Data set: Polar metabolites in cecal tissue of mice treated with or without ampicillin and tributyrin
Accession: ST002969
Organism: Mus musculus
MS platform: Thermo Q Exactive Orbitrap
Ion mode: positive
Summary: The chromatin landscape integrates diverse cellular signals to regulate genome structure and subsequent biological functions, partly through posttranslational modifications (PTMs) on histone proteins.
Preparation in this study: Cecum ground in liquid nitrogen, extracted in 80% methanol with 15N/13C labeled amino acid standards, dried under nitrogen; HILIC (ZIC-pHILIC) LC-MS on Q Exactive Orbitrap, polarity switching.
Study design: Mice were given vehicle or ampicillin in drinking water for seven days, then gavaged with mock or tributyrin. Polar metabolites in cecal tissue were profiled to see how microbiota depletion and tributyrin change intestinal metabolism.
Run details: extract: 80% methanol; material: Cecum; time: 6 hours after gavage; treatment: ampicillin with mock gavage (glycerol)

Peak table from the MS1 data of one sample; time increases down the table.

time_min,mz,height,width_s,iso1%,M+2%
16.15,656.097,2.6e5,13,15,4
16.15,483.046,2.1e5,13,12,3
16.15,819.124,1.7e5,13,24,15
16.15,867.132,1.2e5,11,21,-
16.15,672.070,9.4e4,13,15,9
16.15,676.071,5.4e4,13,21,-
16.15,465.035,4.8e4,13,16,-
16.18,204.087,3.7e5,17,10,-
16.18,152.055,1.3e5,15,-,-
16.18,235.092,1.1e5,17,-,-
16.18,195.017,8.4e4,13,-,-
16.18,231.988,8.3e4,19,-,-
16.18,133.074,7.5e4,19,-,-
16.18,198.035,5.3e4,19,-,-
16.18,279.090,4.7e4,17,-,-
16.19,616.045,7.8e4,15,16,-
16.19,596.240,6.0e4,19,26,-
16.19,507.134,5.8e4,15,22,-
16.19,625.116,5.4e4,15,19,-
16.21,72.979,1.9e5,13,-,-
16.21,138.055,7.0e4,23,-,-
16.22,771.125,1.9e5,11,23,7
16.22,450.128,1.5e5,19,15,-
16.22,535.095,1.2e5,13,15,5
16.22,826.190,9.2e4,15,28,9
16.22,664.172,9.1e4,15,31,12
16.24,324.059,2.7e5,17,-,-
16.24,115.063,9.6e4,52,-,-
16.24,274.092,7.8e4,15,-,-
16.25,615.154,4.2e5,15,24,-
16.25,564.098,3.1e5,11,12,4
16.25,775.133,1.6e5,9,19,-
16.25,793.107,4.5e4,11,33,-
16.27,137.046,5.7e5,17,6,-
16.27,278.087,3.3e5,21,-,-
16.27,276.155,2.7e5,19,12,-
16.27,146.027,2.3e5,23,-,-
16.27,137.610,1.6e5,23,-,-
16.27,292.114,1.3e5,15,-,-
16.27,292.103,6.9e4,15,-,-
